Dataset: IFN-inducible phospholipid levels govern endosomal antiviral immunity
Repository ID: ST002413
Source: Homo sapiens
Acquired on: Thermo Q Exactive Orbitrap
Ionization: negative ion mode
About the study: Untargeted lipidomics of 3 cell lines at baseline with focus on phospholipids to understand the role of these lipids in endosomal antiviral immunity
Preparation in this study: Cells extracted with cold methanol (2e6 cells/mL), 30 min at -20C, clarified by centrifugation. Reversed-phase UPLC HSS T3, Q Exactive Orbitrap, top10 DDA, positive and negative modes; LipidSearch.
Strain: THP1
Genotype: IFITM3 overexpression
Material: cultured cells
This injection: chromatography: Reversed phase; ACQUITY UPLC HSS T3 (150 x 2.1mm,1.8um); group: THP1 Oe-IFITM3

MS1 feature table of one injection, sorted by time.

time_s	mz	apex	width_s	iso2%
743	801.509	1.7e4	14	-
743	706.508	1.4e4	13	-
743	225.187	1.4e4	22	-
743	863.660	1.2e4	11	-
744	168.836	4.8e4	170	-
744	868.534	2.5e4	24	-
744	391.360	1.9e4	7	-
744	668.469	1.8e4	7	-
744	751.545	1.8e4	11	-
745	823.491	2.0e4	13	-
747	737.524	2.0e4	10	-
747	411.167	1.3e4	17	-
748	822.570	7.7e4	28	-
748	197.852	4.1e4	163	-
748	772.554	1.3e4	10	-
748	682.485	1.3e4	13	-
750	653.502	3.4e4	17	-
750	759.540	1.7e4	21	-
750	482.335	1.5e4	18	-
751	763.536	4.0e4	25	-
751	890.457	3.5e4	13	-
751	1299.785	2.3e4	15	-
751	673.397	1.9e4	115	-
751	200.940	1.6e4	45	-
751	150.001	1.4e4	48	-
752	778.459	7.6e4	13	28
752	820.426	6.8e4	11	-
752	265.149	6.6e4	294	-
752	1442.009	5.4e4	7	38
752	713.645	5.3e4	14	-
752	844.651	3.1e4	129	-
752	183.011	2.8e4	274	-
752	894.659	2.6e4	134	-
752	883.448	2.6e4	8	-
752	1313.800	2.6e4	15	-
752	1032.678	2.5e4	8	-
752	779.522	2.4e4	24	-
752	1046.694	2.4e4	6	-
752	732.525	2.4e4	18	-
752	896.466	2.2e4	8	-
752	1253.779	1.9e4	11	-
752	825.620	1.8e4	63	-
752	1060.711	1.8e4	6	-
754	698.560	7.9e4	6	-
754	768.558	6.3e4	11	-
754	571.472	5.5e4	6	-
754	870.493	3.8e4	11	-
754	804.462	3.5e4	11	-
754	696.655	3.3e4	15	-
754	313.176	3.0e4	286	-
754	894.549	2.9e4	35	-
754	821.455	2.4e4	10	-
754	818.477	2.3e4	8	-
754	856.475	2.3e4	8	-
754	887.483	1.9e4	8	-
754	710.670	1.7e4	7	-
754	159.978	1.6e4	13	-
754	797.595	1.6e4	10	-
754	778.398	1.2e4	11	-
754	328.185	1.2e4	20	-
755	816.535	3.1e4	29	-
755	519.152	2.4e4	155	-
755	862.657	2.1e4	61	-
755	596.375	1.9e4	117	-
755	394.176	1.8e4	155	-
755	182.964	1.4e4	21	-
755	796.598	1.3e4	14	-
757	762.535	8.8e4	28	-
757	597.488	6.4e4	4	-
757	299.150	2.7e4	280	-
757	777.593	2.6e4	87	-
757	831.557	2.2e4	13	-
757	194.989	2.0e4	43	-
758	892.611	7.0e4	22	-
758	908.568	4.1e4	35	-
758	670.486	3.0e4	22	-
758	920.567	2.6e4	22	-
758	727.515	2.6e4	18	-
758	212.979	1.9e4	281	-
758	173.118	1.4e4	17	-
758	404.269	1.3e4	10	-
759	758.538	5.1e4	35	-
759	895.589	2.7e4	15	-
759	1020.761	1.8e4	8	-
759	782.572	1.6e4	17	-
761	832.512	3.4e4	11	-
761	939.635	2.2e4	40	-
761	171.020	1.9e4	249	-
761	919.603	1.6e4	25	-
761	820.513	1.6e4	11	-
761	849.651	1.6e4	11	-
761	408.192	1.5e4	43	-
761	247.893	1.4e4	8	-
762	934.583	4.0e4	30	-
762	834.569	3.6e4	18	-
762	823.491	2.5e4	11	-
762	892.572	2.4e4	12	-
762	878.557	2.0e4	14	-
762	850.510	2.0e4	7	-
762	875.521	1.8e4	7	-
762	706.558	1.6e4	91	-
764	353.344	4.4e4	7	-
765	1096.705	6.2e4	10	-
765	1110.720	4.8e4	11	-
765	726.511	4.7e4	26	-
765	1050.698	1.9e4	7	-
765	853.540	1.6e4	8	-
765	189.017	1.5e4	17	-
766	846.444	1.5e4	15	-
768	784.553	7.9e4	24	-
768	831.495	5.9e4	24	-
768	519.393	1.7e4	19	-
769	814.505	8.1e4	22	-
769	828.522	7.2e4	25	-
769	809.513	6.3e4	24	-
769	832.545	4.3e4	8	-
769	833.613	1.8e4	41	-
769	298.944	1.7e4	64	-
769	393.297	1.5e4	12	-
771	798.568	5.1e4	35	-
771	637.420	4.7e4	195	-
771	818.518	2.5e4	11	-
771	819.496	2.4e4	19	-
771	935.586	2.2e4	21	-
771	759.499	1.7e4	18	-
771	808.602	1.6e4	15	-
772	595.373	4.4e4	146	-
772	642.381	4.1e4	160	-
773	785.596	2.4e4	18	-
773	662.480	2.3e4	7	-
773	860.558	2.2e4	25	-
773	705.601	1.9e4	7	-
773	891.683	1.8e4	73	-
773	369.242	1.8e4	14	-
773	883.546	1.6e4	12	-
775	353.344	8.6e4	7	-
775	493.359	6.5e4	149	-
775	730.651	6.3e4	10	-
775	861.520	4.3e4	25	-
775	848.481	3.2e4	12	-
775	646.617	3.2e4	8	-
775	806.599	2.9e4	18	-
775	862.599	2.2e4	23	-
775	1056.733	1.5e4	10	-
776	849.505	7.5e4	12	-
776	872.562	5.5e4	29	-
776	1496.077	2.9e4	8	-
776	860.516	2.6e4	21	-
776	864.452	2.5e4	8	-
776	822.486	2.4e4	7	-
776	535.387	1.9e4	89	-
777	827.522	8.5e4	12	-
777	837.588	7.3e4	48	-
777	773.585	4.9e4	19	-
777	851.603	3.7e4	40	-
777	655.395	3.7e4	175	-
777	1371.939	3.2e4	34	-
777	203.941	2.1e4	63	-
777	834.517	1.7e4	8	-
777	890.521	1.6e4	19	-
779	309.176	2.1e4	154	-
779	902.558	2.1e4	30	-
779	933.730	1.9e4	54	-
779	393.286	1.8e4	54	-
780	896.566	8.5e4	33	-
780	269.089	8.3e4	263	-
780	934.651	7.9e4	7	-
780	948.667	7.7e4	7	-
780	796.514	4.7e4	11	-
780	359.085	4.6e4	36	-
780	887.534	4.2e4	23	-
780	797.515	3.9e4	28	-
780	1498.085	3.6e4	22	-
780	212.006	3.3e4	188	-
780	709.532	3.1e4	7	-
780	874.533	2.3e4	21	-
780	886.523	2.1e4	26	-
780	238.949	2.0e4	23	-
780	1446.058	1.8e4	10	-
780	938.543	1.5e4	12	-
782	818.551	8.9e4	22	-
782	808.515	8.4e4	19	-
782	283.193	8.1e4	21	-
782	810.685	7.3e4	11	-
782	180.033	6.6e4	258	-
782	367.245	6.1e4	174	-
782	781.572	5.5e4	122	-
782	331.269	5.4e4	431	-
782	782.501	5.3e4	15	-
782	287.046	5.2e4	68	-
782	825.507	4.9e4	28	-
782	938.697	4.9e4	14	-
782	447.136	4.8e4	169	-
782	721.454	4.4e4	212	-
782	760.383	4.3e4	11	-
782	795.599	4.1e4	14	-
782	708.530	3.8e4	135	-
782	241.145	3.7e4	36	-
782	924.598	3.6e4	33	-
782	240.161	3.4e4	172	-
782	174.002	3.3e4	19	-
782	936.704	3.1e4	167	-
782	777.510	3.0e4	10	-
782	952.554	2.9e4	16	-
782	544.282	2.8e4	28	-
782	240.871	2.8e4	8	-
782	924.678	2.8e4	8	-
782	895.661	2.7e4	117	-
782	894.720	2.7e4	7	-
782	970.670	2.5e4	5	-
782	154.947	2.2e4	12	-
782	980.526	2.1e4	19	-
782	979.525	2.0e4	11	-
782	570.342	2.0e4	18	-
782	559.310	1.9e4	7	-
782	978.569	1.7e4	11	-
782	840.452	1.7e4	12	-
782	904.612	1.7e4	30	-
782	760.622	1.6e4	44	-
782	563.401	1.5e4	11	-
782	954.509	1.5e4	10	-
782	619.464	1.4e4	11	-
783	667.518	6.3e4	7	-
783	822.531	6.2e4	22	-
783	799.488	3.8e4	18	-
783	875.540	3.5e4	23	-
783	679.406	2.8e4	157	-
783	1399.961	2.4e4	28	-
783	900.545	2.4e4	28	-
783	1068.734	2.2e4	26	-
783	268.069	2.1e4	10	-
783	877.511	1.7e4	16	-
783	195.855	1.7e4	8	-
783	697.387	1.7e4	48	-
783	1082.749	1.5e4	15	-
784	641.379	8.2e4	171	-
784	684.428	6.8e4	186	-
784	850.600	6.7e4	61	-
784	605.449	3.2e4	181	-
784	904.533	2.7e4	30	-
784	878.516	2.5e4	22	-
784	755.466	2.4e4	62	-
784	596.374	1.9e4	10	-
784	926.548	1.8e4	11	-
784	673.397	1.8e4	42	-
786	901.555	4.4e4	30	-
786	467.412	3.6e4	6	-
786	913.555	2.5e4	36	-
786	927.574	2.3e4	25	-
786	826.508	2.0e4	25	-
786	665.358	1.8e4	53	-
787	1372.941	2.7e4	32	-
787	745.561	1.6e4	11	-
788	1397.955	5.4e4	30	-
788	684.500	5.1e4	23	-
788	823.534	2.9e4	26	-
788	925.603	1.8e4	14	-
790	753.528	3.7e4	14	-
790	772.554	2.8e4	18	-
790	893.615	2.7e4	19	-
791	803.526	4.8e4	22	-
791	845.607	2.5e4	36	-
791	704.635	2.3e4	8	-
793	680.623	6.2e4	12	-
793	656.578	3.8e4	12	-
793	164.082	2.8e4	57	-
793	853.538	2.6e4	12	-
793	872.506	1.9e4	10	-
793	748.475	1.9e4	6	-
793	911.480	1.8e4	11	-
793	937.706	1.7e4	24	-
793	813.535	1.5e4	10	-
794	1423.971	7.8e4	32	39
794	697.442	6.0e4	235	-
794	763.598	4.2e4	14	-
794	1472.066	3.2e4	25	-
794	1480.080	2.9e4	18	54
794	835.511	2.3e4	7	-
794	922.581	1.9e4	19	-
795	780.476	3.6e4	14	-
795	871.695	3.0e4	36	-
795	875.520	2.2e4	6	-
795	337.186	1.8e4	30	-
795	859.526	1.7e4	11	-
795	240.871	1.6e4	17	-
795	706.559	1.5e4	12	-
797	467.412	2.9e4	15	-
797	822.442	2.6e4	12	-
797	723.453	1.7e4	15	-
797	892.473	1.5e4	8	-
798	750.586	3.3e4	17	-
798	842.536	1.8e4	18	-
798	212.979	1.7e4	35	-
798	353.217	1.2e4	11	-
799	285.272	1.4e4	14	-
799	150.001	1.3e4	8	-
801	710.516	7.5e4	33	-
801	681.535	4.1e4	11	-
801	384.178	2.2e4	135	-
801	837.545	1.7e4	8	-
801	268.069	1.6e4	15	-
802	195.855	1.9e4	25	-
804	780.534	2.7e4	14	-
804	409.246	1.2e4	11	-
805	781.537	4.2e4	24	-
805	233.155	1.7e4	30	-
806	197.852	2.4e4	36	-
806	775.600	2.0e4	10	-
806	1379.997	1.4e4	15	-
808	789.588	8.7e4	6	-
808	786.613	7.7e4	6	-
808	706.639	5.3e4	19	-
808	810.529	2.0e4	24	-
808	380.161	1.5e4	26	-
808	797.596	1.4e4	17	-
808	807.593	1.4e4	11	-
809	620.540	7.3e4	6	-
809	536.506	7.3e4	6	-
809	682.594	2.7e4	22	-
809	924.496	2.2e4	8	-
809	912.539	1.7e4	33	-
809	895.589	1.7e4	25	-
809	1014.681	1.6e4	15	-
809	519.151	1.6e4	26	-
809	875.540	1.6e4	7	-
811	806.492	5.5e4	15	-
811	1449.986	5.3e4	31	51
811	848.457	4.3e4	14	-
811	898.523	3.5e4	17	-
811	832.492	3.2e4	12	-
811	925.496	2.4e4	10	-
811	918.489	2.2e4	11	-
811	846.509	2.1e4	11	-
811	808.486	2.0e4	11	-
811	796.516	2.0e4	15	-
811	1060.709	1.8e4	11	-
812	1498.072	3.1e4	11	-
812	884.507	2.2e4	12	-
812	187.134	1.7e4	32	-
812	873.708	1.6e4	14	-
812	1074.725	1.6e4	8	-
812	740.492	1.5e4	15	-
812	243.954	1.4e4	25	-
813	833.571	5.5e4	26	-
813	808.629	3.0e4	68	-
813	911.478	2.3e4	15	-
813	936.600	2.3e4	42	-
813	311.297	1.7e4	12	-
813	206.007	1.4e4	17	-
815	757.598	7.4e4	50	-
815	783.613	2.6e4	62	-
815	865.621	2.6e4	21	-
815	408.192	1.8e4	28	-
815	404.106	1.6e4	14	-
815	842.556	1.5e4	11	-
815	869.573	1.5e4	8	-
815	868.572	1.5e4	15	-
816	638.422	2.7e4	218	-
816	846.684	2.3e4	40	-
816	878.632	1.9e4	19	-
816	309.175	1.7e4	29	-
816	922.580	1.6e4	15	-
818	874.568	7.8e4	32	-
818	894.626	7.1e4	21	-
818	756.472	2.2e4	18	-
818	194.989	2.0e4	31	-
818	757.478	1.9e4	17	-
818	892.482	1.7e4	8	-
818	169.087	1.5e4	14	-
818	916.535	1.4e4	8	-
818	692.542	1.4e4	7	-
819	860.546	8.7e4	12	-
819	855.555	6.2e4	15	-
819	877.536	5.5e4	11	-
819	864.615	5.0e4	35	-
819	824.502	2.6e4	10	-
819	942.549	1.5e4	6	-
819	265.012	1.5e4	40	-
820	851.521	8.6e4	14	-
820	774.573	8.3e4	12	-
820	829.538	7.4e4	15	-
820	783.495	5.9e4	14	-
820	871.588	4.7e4	55	-
820	920.604	3.5e4	30	-
820	908.642	2.9e4	21	-
820	850.517	2.7e4	12	-
820	897.602	2.3e4	15	-
820	866.466	2.1e4	7	-
820	894.586	2.0e4	14	-
822	780.521	7.0e4	25	-
822	761.512	5.7e4	17	-
822	895.628	3.9e4	19	-
823	701.525	4.1e4	15	-
823	519.392	1.6e4	29	-
823	365.269	1.6e4	42	-
824	754.543	5.8e4	40	-
824	782.610	4.8e4	68	-
826	178.098	2.1e4	39	-
826	906.587	1.8e4	21	-
826	933.730	1.6e4	17	-
